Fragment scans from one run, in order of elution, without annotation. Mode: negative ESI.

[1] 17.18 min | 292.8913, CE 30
232.9244	18
274.8808	100
292.8914	25

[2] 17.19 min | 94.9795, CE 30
76.9689	100
94.9795	27

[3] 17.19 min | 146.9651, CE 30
61.9872	100
64.8931	5
69.0288	5
70.4205	5
76.2309	5
101.5189	5

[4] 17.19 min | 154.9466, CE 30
59.0127	100
136.9358	3
154.9465	27

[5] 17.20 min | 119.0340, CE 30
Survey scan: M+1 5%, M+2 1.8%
52.1072	74
53.3918	78
53.8410	75
54.9480	76
94.0288	100

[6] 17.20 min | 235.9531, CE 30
61.9873	100
217.9090	5

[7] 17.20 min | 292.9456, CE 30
232.9243	17
274.8808	100

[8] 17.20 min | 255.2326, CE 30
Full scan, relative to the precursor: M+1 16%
154.9465	11
172.9572	11
176.9286	1
194.9392	2
236.9373	1
255.2328	100

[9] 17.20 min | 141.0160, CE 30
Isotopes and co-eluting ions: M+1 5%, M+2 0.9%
59.0127	100
120.0801	17

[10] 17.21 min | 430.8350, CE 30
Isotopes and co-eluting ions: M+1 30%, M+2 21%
412.8249	100

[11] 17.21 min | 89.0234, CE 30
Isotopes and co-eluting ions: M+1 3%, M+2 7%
52.9683	1
60.9919	1
70.8788	1
71.0126	2
87.0075	1
89.0233	100

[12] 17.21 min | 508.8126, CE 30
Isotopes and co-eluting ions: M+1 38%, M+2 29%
412.8244	5
490.8018	44
508.8125	100

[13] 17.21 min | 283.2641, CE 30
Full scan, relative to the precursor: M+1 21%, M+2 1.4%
201.0248	1
283.2641	100

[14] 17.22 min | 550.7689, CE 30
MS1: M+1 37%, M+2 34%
229.8586	2
274.8803	10
415.8214	2
508.8145	2
514.5275	2
532.7580	59
550.7689	100

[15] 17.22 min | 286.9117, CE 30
232.9244	100

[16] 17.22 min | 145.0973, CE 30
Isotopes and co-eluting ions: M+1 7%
54.9089	1
58.4794	1
58.6052	1
58.7955	1
94.5586	1
97.3384	1
105.0287	1
111.7461	1
145.0974	100

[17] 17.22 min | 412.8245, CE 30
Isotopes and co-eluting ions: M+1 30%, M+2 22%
82.9530	2
412.8247	100

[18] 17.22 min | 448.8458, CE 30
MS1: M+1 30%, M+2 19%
412.8248	100

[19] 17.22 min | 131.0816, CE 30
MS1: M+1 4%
54.9898	1
85.0758	2
117.8507	1
131.0816	100

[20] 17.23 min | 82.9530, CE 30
66.9581	4
82.9530	100

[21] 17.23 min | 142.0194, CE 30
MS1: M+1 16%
57.0377	25
59.0128	100
60.0161	93

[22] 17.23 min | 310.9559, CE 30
232.9244	3
274.8808	100
292.8914	59

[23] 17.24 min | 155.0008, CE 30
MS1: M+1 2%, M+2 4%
59.0127	100
136.9358	3

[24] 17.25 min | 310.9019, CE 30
274.8808	100
292.8914	57

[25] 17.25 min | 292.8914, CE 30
232.9243	18
274.8807	100
292.8913	26

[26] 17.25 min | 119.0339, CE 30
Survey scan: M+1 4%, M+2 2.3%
53.4149	84
55.6721	92
60.1232	93
76.0159	100
79.1592	82
79.3517	84
82.1956	82
102.9100	86
109.8203	89
110.6233	88

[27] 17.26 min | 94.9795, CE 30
76.9689	100
94.9795	26

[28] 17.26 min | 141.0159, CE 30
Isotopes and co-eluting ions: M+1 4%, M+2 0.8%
50.1816	13
51.9788	12
52.5744	12
59.0127	100
95.6820	14
97.1008	14

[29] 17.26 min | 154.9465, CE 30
59.0127	100
154.9465	27

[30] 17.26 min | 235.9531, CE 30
61.9872	100
217.9090	5

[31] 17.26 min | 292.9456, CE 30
232.9243	19
274.8807	100

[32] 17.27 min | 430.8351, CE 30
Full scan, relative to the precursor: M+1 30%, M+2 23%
412.8248	100

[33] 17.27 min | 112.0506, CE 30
53.2460	7
57.8137	6
63.5997	7
77.4946	7
77.8185	8
94.0996	6
95.5827	6
109.5711	7
112.0506	100

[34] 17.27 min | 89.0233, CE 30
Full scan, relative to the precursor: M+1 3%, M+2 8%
71.0127	2
87.0078	2
89.0234	100

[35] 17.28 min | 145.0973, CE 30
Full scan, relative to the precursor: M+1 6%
70.8810	1
123.8501	1
145.0974	100

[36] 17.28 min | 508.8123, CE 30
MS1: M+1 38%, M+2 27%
412.8246	5
490.8022	41
508.8128	100

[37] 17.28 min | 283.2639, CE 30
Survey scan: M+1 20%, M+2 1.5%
201.0249	1
283.2643	100

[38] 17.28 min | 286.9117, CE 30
232.9243	100

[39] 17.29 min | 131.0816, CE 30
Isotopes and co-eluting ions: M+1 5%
53.6130	1
61.4425	1
63.4488	1
85.0761	1
90.1950	1
107.2653	1
113.0712	1
131.0816	100

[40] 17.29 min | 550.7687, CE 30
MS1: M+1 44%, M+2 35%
274.8805	10
367.1749	2
487.8780	2
508.8135	3
532.7581	55
550.7690	100

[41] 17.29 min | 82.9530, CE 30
66.9582	4
82.9531	100

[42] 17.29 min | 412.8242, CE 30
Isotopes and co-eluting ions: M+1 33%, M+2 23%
82.9531	2
412.8246	100

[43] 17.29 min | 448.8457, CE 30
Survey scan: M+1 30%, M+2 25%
412.8248	100

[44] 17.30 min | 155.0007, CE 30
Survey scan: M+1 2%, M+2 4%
59.0127	100
136.9358	3

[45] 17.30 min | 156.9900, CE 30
59.0127	100
61.0170	7

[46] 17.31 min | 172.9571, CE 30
154.9464	100
172.9571	14

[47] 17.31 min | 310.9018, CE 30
274.8807	100
292.8913	58

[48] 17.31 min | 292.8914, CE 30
232.9244	18
274.8809	100
292.8914	25

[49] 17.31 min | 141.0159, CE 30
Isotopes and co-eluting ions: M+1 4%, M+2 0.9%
52.3775	10
53.3895	10
59.0127	100
83.4291	10
103.9012	9
111.6559	11
115.5960	11
119.0992	13
130.2880	10

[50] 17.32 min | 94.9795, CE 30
76.9690	100
94.9796	26

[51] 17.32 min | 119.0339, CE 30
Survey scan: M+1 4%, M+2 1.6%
59.0126	100
78.0852	81
78.9073	79

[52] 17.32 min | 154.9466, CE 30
59.0127	100
136.9358	3
154.9465	29

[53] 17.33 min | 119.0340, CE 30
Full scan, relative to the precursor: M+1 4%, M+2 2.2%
52.7501	100
53.1363	93
54.8143	90
56.4234	91
57.7240	85
71.6884	87
84.0238	90
86.6840	90
90.0802	81
96.6904	83

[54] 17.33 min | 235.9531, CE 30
61.9872	100
217.9089	5

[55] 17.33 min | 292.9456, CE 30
232.9243	17
274.8807	100

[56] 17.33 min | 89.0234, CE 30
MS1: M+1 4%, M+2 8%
60.9920	2
61.9669	1
71.0127	3
87.0075	2
89.0233	100

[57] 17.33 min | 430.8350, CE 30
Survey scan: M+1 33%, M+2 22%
412.8247	100

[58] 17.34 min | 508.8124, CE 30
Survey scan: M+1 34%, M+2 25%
412.8246	5
490.8017	42
508.8124	100

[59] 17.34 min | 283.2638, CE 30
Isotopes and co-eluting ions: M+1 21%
201.0249	1
283.2640	100

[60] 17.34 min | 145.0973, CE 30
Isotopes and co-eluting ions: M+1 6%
51.9171	1
57.1986	1
102.1912	1
113.1031	1
128.4637	1
139.6932	1
145.0973	100

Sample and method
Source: Mus musculus
Instrument: Thermo Q Exactive HF-X Orbitrap
Preparation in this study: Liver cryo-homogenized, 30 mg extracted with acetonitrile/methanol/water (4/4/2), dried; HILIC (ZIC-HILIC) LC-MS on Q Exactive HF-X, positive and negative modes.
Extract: acetonitrile/methanol/water 4/4/2
Treatment: fasting 18 h
Method: HILIC negative mode
Material: Liver
Genotype: hepatic Pptc7 knockout
Dataset: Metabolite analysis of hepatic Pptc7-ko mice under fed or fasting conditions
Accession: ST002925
